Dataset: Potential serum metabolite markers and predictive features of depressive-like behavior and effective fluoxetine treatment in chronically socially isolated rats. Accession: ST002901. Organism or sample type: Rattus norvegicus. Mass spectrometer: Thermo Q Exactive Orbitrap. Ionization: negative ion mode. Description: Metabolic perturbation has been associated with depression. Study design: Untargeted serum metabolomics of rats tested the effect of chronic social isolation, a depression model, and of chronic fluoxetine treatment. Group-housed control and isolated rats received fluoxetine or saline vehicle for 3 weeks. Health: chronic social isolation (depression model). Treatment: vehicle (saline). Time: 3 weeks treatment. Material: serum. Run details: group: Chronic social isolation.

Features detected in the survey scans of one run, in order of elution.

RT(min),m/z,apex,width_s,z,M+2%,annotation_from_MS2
9.63,116.0730,8.5e5,13,-,-,
9.63,131.0361,7.3e5,16,-,-,
9.68,160.8430,2.5e7,32,-,-,
9.68,162.8401,2.4e7,32,-,-,
9.68,164.8369,7.4e6,32,-,-,
9.68,259.1295,4.2e6,13,1,-,
9.68,165.0347,1.8e6,9,-,-,
9.68,130.0885,6.5e5,32,-,-,
9.68,92.9288,5.7e5,48,-,-,
9.74,245.0433,3.9e6,13,1,33,
9.74,192.0806,8.9e5,10,-,-,
9.85,72.9433,1.9e6,16,-,-,
9.85,80.9753,9.0e5,23,-,-,
9.85,144.9710,8.8e5,16,-,-,
9.95,178.0648,1.5e6,13,-,-,
9.95,329.4826,6.9e5,19,-,-,
9.95,328.4841,6.4e5,19,-,-,
9.95,82.9545,6.0e5,10,-,-,
10.01,142.9740,4.1e6,23,-,-,
10.01,140.9771,4.0e6,23,-,-,
10.01,195.9768,3.9e6,23,-,-,
10.01,70.9461,3.9e6,13,-,-,
10.01,193.9797,3.0e6,23,-,-,
10.01,87.9732,2.2e6,13,-,-,
10.01,80.9752,1.9e6,13,-,-,
10.01,89.9703,1.5e6,23,-,-,
10.01,262.0133,6.3e5,22,1,-,
10.01,61.9882,6.0e5,13,-,-,
10.01,330.4812,5.7e5,19,-,-,
10.06,160.8432,1.2e8,13,-,-,
10.06,162.8402,1.1e8,13,1,32,
10.06,197.8086,4.4e7,13,-,-,
10.06,195.8116,3.4e7,13,-,-,
10.06,134.8959,2.3e7,10,-,-,
10.06,199.8057,2.1e7,10,1,22,
10.06,152.0494,8.4e6,13,-,-,
10.06,136.8928,7.7e6,10,-,-,
10.06,158.8477,7.5e6,13,-,-,
10.06,153.8696,4.2e6,10,-,-,
10.06,166.8339,3.7e6,13,-,-,
10.06,154.0465,2.9e6,13,-,-,
10.06,161.8435,2.7e6,13,-,-,
10.06,180.0673,2.0e6,13,-,-,
10.06,193.8162,1.9e6,10,-,-,
10.06,82.9723,9.6e5,19,-,-,
10.06,215.0474,9.4e5,19,-,-,
10.06,197.0227,7.7e5,29,1,40,
10.06,116.9298,7.1e5,16,-,-,
10.06,128.0366,7.1e5,16,-,-,
10.11,215.0334,5.3e8,13,1,33,
10.11,395.0958,3.5e6,10,-,-,
10.11,135.0314,1.8e6,22,-,-,
10.11,217.0215,1.3e6,13,-,-,
10.11,332.1117,1.2e6,13,-,-,
10.11,217.0193,1.2e6,13,-,-,
10.11,397.0927,9.2e5,19,-,-,
10.11,172.0180,8.9e5,13,-,-,
10.11,126.9372,7.2e5,26,-,-,
10.17,225.0620,2.0e8,9,1,2,
10.17,179.0569,1.5e8,13,1,1,
10.17,89.0249,9.8e7,13,-,-,
10.17,161.0465,1.8e7,13,1,-,
10.17,71.0139,1.7e7,9,1,-,
10.17,119.0362,1.7e7,13,1,-,
10.17,101.0254,1.2e7,13,1,-,
10.17,143.0360,9.1e6,13,1,-,
10.17,269.0876,7.1e6,9,-,-,
10.17,131.0361,3.7e6,13,-,-,
10.17,149.0465,3.2e6,16,1,-,
10.17,165.0412,1.1e6,22,-,-,
10.17,114.0290,1.0e6,9,-,-,
10.17,162.0782,8.8e5,13,-,-,
10.17,360.1302,8.4e5,13,-,-,
10.17,177.0412,8.3e5,39,-,-,
10.17,95.0146,7.9e5,9,-,-,
10.17,125.0256,5.6e5,9,-,-,
10.22,87.0093,4.3e6,49,1,-,
10.22,129.0569,9.4e5,49,-,-,
10.22,61.9882,8.9e5,13,-,-,
10.22,277.0507,7.7e5,16,-,-,
10.22,92.0351,6.4e5,16,-,-,
10.22,147.0309,6.3e5,9,-,-,C5H7O5-
10.22,223.0463,6.1e5,62,-,-,
10.22,91.0293,5.7e5,65,-,-,
10.27,89.0250,8.9e7,20,-,-,
10.27,275.0538,2.8e6,10,-,-,
10.27,207.0515,1.7e6,124,1,-,
10.27,133.0155,1.7e6,13,-,-,
10.27,231.9318,1.4e6,13,-,-,
10.27,75.0089,1.1e6,19,-,-,
10.27,175.0255,9.9e5,16,-,-,
10.27,212.0240,6.6e5,13,-,-,
10.27,242.0521,5.8e5,16,-,-,
10.33,135.0312,1.2e7,16,1,1,
10.38,112.9871,9.7e5,13,-,-,
10.44,103.0411,7.3e5,120,-,-,
10.44,92.0351,6.0e5,36,-,-,
10.60,91.0043,2.0e6,36,-,-,
10.60,172.9864,1.9e6,17,1,9,
10.60,118.9320,1.2e6,23,-,-,
10.60,128.9659,8.1e5,17,-,-,
10.66,128.9608,1.0e8,17,1,7,
10.66,296.8821,1.5e7,17,1,22,
10.66,380.8436,1.3e7,17,1,27,
10.66,464.8047,9.1e6,13,1,35,
10.66,212.9214,7.4e6,17,1,15,
10.66,548.7658,6.8e6,13,1,43,
10.66,632.7278,4.2e6,13,1,50,
10.66,716.6892,2.7e6,13,1,63,
10.66,800.6506,2.0e6,13,1,69,
10.71,89.0250,6.2e7,23,-,-,
10.82,101.0254,1.2e6,98,-,-,
10.82,245.1143,6.2e5,10,-,-,
10.88,243.9680,8.3e5,20,-,-,
10.93,206.1039,6.1e6,13,1,-,
10.93,135.0312,5.6e6,16,1,1,
10.93,146.0834,1.5e6,13,-,-,
10.99,89.0250,5.4e7,20,1,-,
10.99,165.0413,1.1e6,20,1,-,
10.99,75.0089,8.2e5,33,1,-,
10.99,187.1095,7.8e5,13,-,-,
11.04,269.0877,7.4e5,23,-,-,
11.09,129.0570,5.9e5,81,-,-,
11.15,124.0086,4.5e7,10,1,4,
11.15,87.0094,1.9e6,26,-,-,
11.15,90.0283,1.8e6,29,-,-,
11.20,112.9870,2.3e8,52,1,1,
11.20,191.9956,9.8e6,10,-,-,
11.20,395.9569,5.8e6,13,-,-,
11.20,327.9696,5.4e6,13,-,-,
11.20,463.9442,5.3e6,13,-,-,
11.20,531.9316,4.7e6,13,-,-,
11.20,157.0128,3.9e6,52,1,-,
11.20,599.9193,3.9e6,13,-,-,
11.20,259.9820,3.5e6,13,-,-,
11.20,102.9579,1.2e6,32,-,-,
11.20,130.0521,8.6e5,13,-,-,
11.20,224.9997,6.5e5,52,-,-,
11.26,316.9479,6.4e7,42,1,2,
11.26,248.9606,6.1e7,42,1,1,
11.26,384.9356,4.9e7,39,1,2,
11.26,452.9231,4.4e7,39,1,3,
11.26,180.9739,4.4e7,49,1,1,
11.26,520.9102,3.5e7,39,1,3,
11.26,588.8979,3.1e7,36,1,3,
11.26,724.8731,1.9e7,36,-,-,
11.26,112.9826,1.6e6,13,-,-,
11.26,623.3936,1.5e6,32,1,-,
11.26,112.9911,1.4e6,52,-,-,
11.26,72.9897,1.1e6,13,-,-,
11.26,466.9381,9.9e5,36,-,-,
11.26,534.9255,9.1e5,36,-,-,
11.26,112.9924,7.5e5,36,-,-,
11.26,398.9509,7.4e5,39,1,-,
11.26,330.9635,7.3e5,39,-,-,
11.26,658.8899,7.3e5,36,1,-,
11.26,80.5443,6.9e5,26,-,-,
11.26,554.9037,6.7e5,36,-,-,
11.26,861.8512,5.8e5,36,1,-,
11.31,186.0391,1.2e7,13,-,-,
11.31,118.0523,8.1e6,13,1,-,
11.31,390.0007,3.8e6,13,-,-,
11.31,322.0131,3.6e6,13,-,-,
11.31,457.9881,3.5e6,13,-,-,
11.31,525.9753,3.2e6,10,-,-,
11.31,254.0259,2.9e6,13,-,-,
11.31,593.9631,2.7e6,13,-,-,
11.31,661.9506,2.5e6,16,-,-,
11.31,729.9383,1.7e6,10,-,-,
11.31,65.4352,1.5e6,26,-,-,
11.31,727.4057,1.1e6,10,-,-,
11.31,112.9904,1.1e6,32,-,-,
11.31,693.4117,1.0e6,16,-,-,
11.31,795.3935,1.0e6,10,-,-,
11.31,699.9277,9.0e5,13,-,-,
11.31,156.0289,8.8e5,10,-,-,
11.31,292.9867,7.1e5,49,-,-,
11.31,112.9809,6.8e5,29,-,-,
11.31,726.8776,6.1e5,36,-,-,
11.31,360.9741,6.1e5,49,1,-,
11.36,602.9132,1.0e6,36,-,-,
11.42,198.0502,4.8e6,13,-,-,
11.42,88.0409,2.0e6,13,-,-,
11.42,173.0939,1.4e6,13,-,-,
11.42,733.4106,9.3e5,13,-,-,
11.42,767.4042,8.5e5,16,2,-,
11.42,241.0809,6.6e5,13,-,-,
11.42,699.4176,6.4e5,16,-,-,
11.53,656.8856,2.5e7,36,1,-,
11.53,792.8607,1.2e7,36,1,-,
11.53,690.8794,6.4e6,36,1,-,
11.53,758.8670,5.9e6,32,1,-,
11.53,622.8918,5.4e6,36,1,-,
11.53,860.8480,3.7e6,36,-,-,
11.53,826.8541,2.4e6,36,-,-,
11.53,657.3871,1.9e6,32,-,-,
11.53,725.3747,1.8e6,36,2,-,
11.53,691.3811,1.7e6,32,2,-,
11.53,793.3621,1.4e6,32,2,-,
11.53,759.3688,1.4e6,36,2,-,
11.53,72.9897,1.1e6,19,-,-,
11.53,827.3556,7.4e5,32,-,-,
11.53,670.9011,6.8e5,36,1,-,
11.53,731.8813,6.2e5,32,1,-,
11.58,91.0043,2.1e6,52,-,-,
11.58,663.8932,6.4e5,36,-,-,
11.58,589.3992,6.3e5,32,-,-,
11.63,89.0250,4.8e7,33,-,-,
11.69,718.4005,9.9e5,10,-,-,
11.69,684.4066,9.2e5,10,-,-,
11.69,752.3947,8.0e5,13,-,-,
11.69,650.4127,7.8e5,10,-,-,
11.69,786.3879,7.6e5,10,-,-,
11.74,146.0470,1.1e7,13,-,-,
11.74,236.0155,7.7e6,13,1,-,
11.74,304.0025,4.7e6,13,-,-,
11.74,168.0287,4.4e6,13,-,-,
11.74,371.9900,3.5e6,13,-,-,
11.74,214.0339,3.1e6,13,-,-,
11.74,439.9773,2.6e6,13,-,-,
11.74,507.9646,2.5e6,13,-,-,
11.74,575.9524,1.9e6,13,-,-,
11.74,643.9402,1.7e6,10,-,-,
11.74,711.9275,1.4e6,13,1,-,
11.74,128.0365,1.3e6,13,-,-,
11.74,779.9157,1.0e6,10,-,-,
11.85,112.9830,1.1e6,20,-,-,
11.91,161.0465,1.3e6,69,-,-,
11.96,349.0240,8.1e6,10,1,-,
11.96,417.0115,5.9e6,13,1,-,
11.96,225.0620,4.2e6,16,1,2,
11.96,484.9987,3.8e6,13,-,-,
11.96,552.9860,2.4e6,13,-,-,
11.96,620.9740,1.5e6,13,-,-,
11.96,688.9617,1.1e6,10,-,-,
11.96,92.0351,5.8e5,62,-,-,
12.01,145.0630,1.6e8,13,1,1,
12.01,213.0499,4.4e7,13,1,1,
12.01,127.0525,1.2e7,13,-,-,
12.01,281.0366,1.0e7,13,1,-,
12.01,381.1003,8.0e6,13,-,-,
12.01,128.0366,6.4e6,13,-,-,
12.01,449.0876,4.3e6,13,-,-,
12.01,91.0043,2.5e6,26,-,-,
12.01,517.0747,2.2e6,13,-,-,
12.01,87.0093,1.7e6,29,-,-,
12.01,257.0756,1.5e6,13,-,-,
12.01,585.0626,1.3e6,10,-,-,
12.01,146.0601,1.2e6,13,-,-,
12.01,203.0214,6.5e5,13,-,-,
12.07,89.0250,4.9e7,30,-,-,
12.07,164.0397,2.7e6,13,-,-,
12.07,232.0263,9.8e5,13,-,-,
12.18,87.0094,1.6e6,20,-,-,
12.18,199.0342,1.3e6,13,-,-,
12.18,193.0359,6.3e5,23,1,-,
12.23,104.0364,4.1e7,10,1,1,
12.23,131.0474,1.0e7,10,1,1,
12.23,172.0237,5.9e6,13,1,-,
12.23,231.0601,4.7e6,13,-,-,
12.23,74.0249,2.3e6,13,-,-,
12.23,108.0436,2.2e6,13,-,-,
12.23,90.0284,1.6e6,39,-,-,
12.23,135.0311,1.3e6,17,1,-,
12.23,258.0705,1.2e6,10,-,-,
12.23,188.1047,1.1e6,13,-,-,
12.23,113.0370,8.1e5,10,-,-,
12.29,101.0254,8.2e5,23,-,-,
12.34,132.0314,2.0e6,13,1,1,
12.34,137.0418,6.8e5,10,-,-,
12.34,103.0411,6.1e5,23,1,-,
12.46,89.0250,4.2e7,17,-,-,
12.68,203.0681,2.2e6,13,1,-,
12.68,101.0255,7.2e5,20,-,-,
12.68,185.0574,7.1e5,13,1,-,
12.73,131.0838,3.1e7,10,1,-,
12.73,174.0892,2.5e7,13,1,1,
12.73,91.0043,1.8e6,66,-,-,
12.73,242.0761,1.7e6,13,1,-,
12.73,87.0094,1.6e6,30,-,-,
12.73,195.0516,1.3e6,20,1,1,C6H11O7-
12.73,135.0312,1.1e6,20,1,-,
12.73,371.1658,8.8e5,10,-,-,C12H24N6NaO6-
12.79,89.0250,4.6e7,13,1,1,
13.01,214.0492,1.2e6,13,1,-,C5H13NO6P-
13.06,274.1045,3.4e6,13,1,1,
13.17,87.0094,1.4e6,30,-,-,
13.17,103.0411,6.2e5,63,-,-,
13.17,101.0254,5.7e5,17,-,-,
13.23,91.0043,1.7e6,46,-,-,
13.23,90.0284,1.5e6,122,-,-,
13.34,253.0501,5.9e6,10,1,4,
13.34,135.0311,6.4e5,17,-,-,
13.56,87.0094,1.4e6,27,-,-,
13.62,630.8025,1.4e6,17,2,-,
13.73,89.0250,4.3e7,27,-,-,
13.95,302.1011,1.3e7,17,1,2,C9H21NO8P-
13.95,242.0803,4.5e6,17,1,1,C7H17NO6P-
13.95,91.0043,2.1e6,13,-,-,
14.00,87.0094,1.4e6,63,-,-,
14.11,89.0250,4.3e7,26,-,-,
14.22,112.9870,2.6e6,56,-,-,
14.22,91.0043,2.3e6,26,-,-,
14.66,89.0250,4.2e7,20,-,-,
14.66,158.9795,1.7e6,33,1,2,
14.66,61.9882,6.3e5,49,-,-,
14.66,92.0351,6.0e5,92,-,-,
14.99,87.0094,1.4e6,49,-,-,
15.04,87.0094,1.2e6,13,-,-,
15.10,89.0250,4.1e7,17,-,-,
15.21,89.0250,4.1e7,36,-,-,
15.21,91.0043,2.0e6,86,-,-,
15.37,186.1255,8.3e5,13,1,-,
15.59,61.9882,6.1e5,36,-,-,
15.70,89.0250,4.4e7,46,1,1,
15.87,96.9610,1.0e6,20,-,-,
15.87,61.9882,6.6e5,36,-,-,
16.14,154.0633,6.9e7,13,1,-,
16.14,163.0744,1.1e7,10,-,-,
16.14,309.1315,1.6e6,13,1,-,
16.14,87.0094,1.5e6,72,-,-,
16.14,110.0737,9.6e5,13,1,-,
16.14,155.0604,7.4e5,13,1,-,
16.14,92.0351,6.9e5,105,-,-,
16.14,331.1135,6.3e5,13,1,-,
16.20,89.0250,4.6e7,26,1,1,
16.20,91.0043,2.2e6,20,-,-,
16.36,91.0042,1.9e6,13,-,-,
16.47,91.0043,2.1e6,20,-,-,
16.52,173.1052,4.6e7,13,1,-,
16.52,89.0250,4.5e7,10,1,-,
16.52,131.0838,1.6e7,13,1,-,
16.52,183.1133,3.1e6,13,-,-,
16.52,156.0790,1.1e6,13,1,-,
16.52,347.2159,1.1e6,13,1,-,
16.52,219.1102,8.9e5,13,1,-,
16.52,393.2215,6.7e5,13,-,-,
16.52,138.0946,6.6e5,13,-,-,
16.52,174.1026,6.3e5,13,1,-,
16.52,241.0921,6.1e5,16,1,-,
16.58,91.0044,2.2e6,33,-,-,
16.63,168.0788,5.8e6,13,1,-,
16.69,103.0411,5.9e5,63,-,-,
16.74,89.0250,4.0e7,23,-,-,
16.85,225.0997,1.3e6,10,1,-,Carnosine; C9H14N4O3 [M-H]-
16.91,89.0250,4.3e7,23,-,-,
16.91,145.0993,6.0e6,13,1,-,
16.91,112.9870,2.0e6,125,-,-,
17.07,90.0283,1.3e6,20,-,-,
17.13,239.1152,6.6e5,16,1,-,
17.18,91.0043,1.9e6,26,-,-,
17.29,131.0838,7.6e5,13,1,-,
17.35,87.0093,1.3e6,20,-,-,
17.57,89.0250,4.0e7,17,1,1,
17.57,91.0043,2.2e6,33,-,-,
17.62,87.0094,1.4e6,30,-,-,
17.68,89.0250,4.3e7,26,-,-,
17.95,89.0250,4.0e7,13,1,-,
18.06,103.0411,6.2e5,401,-,-,
18.12,89.0250,4.3e7,36,1,-,
18.12,307.1511,1.7e6,13,1,1,C12H23N2O7-
18.39,112.9870,1.8e6,30,-,-,
18.61,91.0043,2.1e6,56,-,-,
18.61,61.9883,5.8e5,46,-,-,
18.99,87.0094,1.2e6,16,-,-,
19.27,89.0250,4.1e7,43,1,-,
19.27,87.0094,1.3e6,26,-,-,
19.54,90.0284,1.4e6,79,-,-,
19.76,89.0251,3.7e7,16,-,-,
19.92,91.0043,2.5e6,13,-,-,
19.92,174.9569,2.5e6,13,-,-,
19.97,89.0250,3.9e7,29,-,-,
20.14,174.9570,4.3e6,23,1,1,
20.25,91.0043,2.3e6,39,1,-,
20.30,87.0094,1.3e6,66,-,-,
20.52,89.0250,3.7e7,56,-,-,
20.85,87.0094,1.2e6,16,-,-,
21.02,92.0350,6.2e5,23,-,-,
21.07,89.0252,3.3e7,13,-,-,
21.12,132.8691,6.4e5,92,-,-,
21.56,92.0351,7.5e5,49,-,-,
21.62,89.0250,3.7e7,20,1,-,
21.62,91.0043,2.3e6,52,-,-,
21.62,112.9870,1.7e6,53,-,-,
21.62,160.8430,6.0e5,23,-,-,
21.78,87.0094,1.2e6,10,-,-,
21.84,160.8430,5.7e5,30,-,-,
21.89,87.0094,1.2e6,26,-,-,
22.00,92.0351,7.7e5,23,-,-,
22.44,91.0043,2.4e6,56,-,-,
22.44,90.0283,1.2e6,43,-,-,
22.44,87.0094,1.2e6,46,-,-,
22.44,92.0351,7.4e5,36,-,-,
22.61,89.0250,3.8e7,56,-,-,
22.93,190.9292,3.1e6,40,1,1,
22.99,146.9397,1.3e6,40,1,1,
23.21,89.0250,3.6e7,20,1,1,
23.27,112.9870,1.7e6,79,-,-,
23.27,87.0094,1.3e6,30,-,-,
23.27,92.0351,7.6e5,125,-,-,
